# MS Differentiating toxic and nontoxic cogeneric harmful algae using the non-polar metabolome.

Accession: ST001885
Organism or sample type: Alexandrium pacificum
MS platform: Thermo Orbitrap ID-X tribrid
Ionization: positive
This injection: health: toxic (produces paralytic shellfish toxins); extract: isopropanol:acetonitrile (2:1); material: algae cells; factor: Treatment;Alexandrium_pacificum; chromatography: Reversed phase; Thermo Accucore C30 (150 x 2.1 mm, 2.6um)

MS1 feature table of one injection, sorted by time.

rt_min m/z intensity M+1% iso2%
7.45 938.781 1.6e6 69 -
7.45 968.772 1.5e6 - -
7.45 1787.412 1.4e6 100 75
7.45 1036.833 1.4e6 - -
7.45 782.724 1.3e6 62 -
7.45 948.765 9.6e5 47 41
7.45 173.448 9.3e5 - -
7.45 1487.200 8.9e5 125 50
7.45 670.635 7.0e5 - -
7.45 846.755 6.5e5 77 -
7.45 963.666 5.7e5 - -
7.45 1863.444 5.2e5 114 -
7.45 961.668 4.1e5 - -
7.45 750.559 4.0e5 - -
7.46 969.774 1.6e6 - -
7.46 479.392 1.5e6 - -
7.46 958.786 1.3e6 90 -
7.46 1038.840 5.5e5 - -
7.46 1110.867 4.7e5 - -
7.46 1494.077 4.1e5 140 -
7.46 595.472 3.8e5 - -
7.47 972.801 1.3e6 85 -
7.47 1461.185 8.6e5 112 62
7.47 956.791 8.1e5 65 -
7.47 1018.786 3.0e6 60 23
7.47 866.781 2.5e6 55 -
7.47 892.796 1.7e6 63 -
7.47 788.655 1.1e6 54 -
7.47 836.713 6.3e5 47 -
7.47 1435.170 5.2e5 119 75
7.47 893.663 5.1e5 87 -
7.47 1518.078 5.0e5 92 -
7.47 936.860 4.5e5 - -
7.48 848.770 6.2e5 54 -
7.48 1866.461 3.9e5 88 -
7.49 884.771 3.1e6 70 21
7.49 1544.093 1.7e6 78 47
7.49 808.739 1.1e6 59 -
7.49 810.698 7.4e5 60 -
7.49 822.755 7.3e5 63 -
7.49 843.727 7.3e5 - -
7.49 842.724 6.6e5 - -
7.49 871.737 5.6e5 79 -
7.49 792.687 4.3e5 74 -
7.49 743.616 3.9e5 - -
7.49 1431.000 3.9e5 132 -
7.49 914.776 3.9e5 - -
7.50 873.838 3.5e6 54 18
7.50 764.677 3.3e6 60 15
7.50 786.734 3.2e6 67 22
7.50 997.726 2.6e6 42 20
7.50 887.854 2.3e6 53 18
7.50 1062.849 2.1e6 67 36
7.50 898.786 2.0e6 72 -
7.50 819.648 1.9e6 47 15
7.50 1591.175 1.4e6 86 60
7.50 1076.864 1.4e6 75 30
7.50 940.797 1.2e6 93 -
7.50 1020.880 8.9e5 71 24
7.50 950.802 8.7e5 72 -
7.50 1020.801 7.5e5 100 -
7.50 834.755 7.3e5 - -
7.50 1420.141 6.6e5 - -
7.50 1034.896 6.3e5 57 -
7.50 734.588 6.0e5 - -
7.50 750.661 5.6e5 - -
7.50 1106.839 5.4e5 99 -
7.50 413.266 5.2e5 - -
7.50 1393.122 4.3e5 115 -
7.53 895.758 1.6e6 - -
7.53 897.695 1.4e6 - -
7.53 920.770 8.6e5 - -
7.54 894.755 1.6e6 - -
7.54 1444.062 1.5e6 109 55
7.54 1770.384 5.0e5 - -
7.55 878.724 3.3e6 64 18
7.55 962.817 2.7e6 - -
7.55 934.844 1.4e6 61 -
7.55 970.786 1.3e6 - -
7.55 1815.445 1.2e6 133 89
7.55 1765.429 1.2e6 138 85
7.55 1014.840 1.0e6 - -
7.55 922.786 9.3e5 66 -
7.55 1771.388 8.8e5 47 -
7.55 1841.460 8.8e5 90 108
7.55 964.824 7.5e5 - -
7.55 937.669 5.5e5 90 59
7.55 1721.372 5.4e5 - -
7.55 1229.973 5.1e5 - -
7.55 1847.420 4.8e5 - -
7.55 870.724 4.7e5 - -
7.55 1796.400 4.4e5 - -
7.55 1820.400 4.2e5 78 -
7.56 1026.849 2.6e6 71 -
7.56 890.781 2.3e6 50 -
7.56 945.774 1.9e6 21 -
7.56 1470.077 1.7e6 89 47
7.56 1044.802 1.3e6 75 37
7.56 1695.356 1.1e6 69 -
7.56 1451.402 1.1e6 129 -
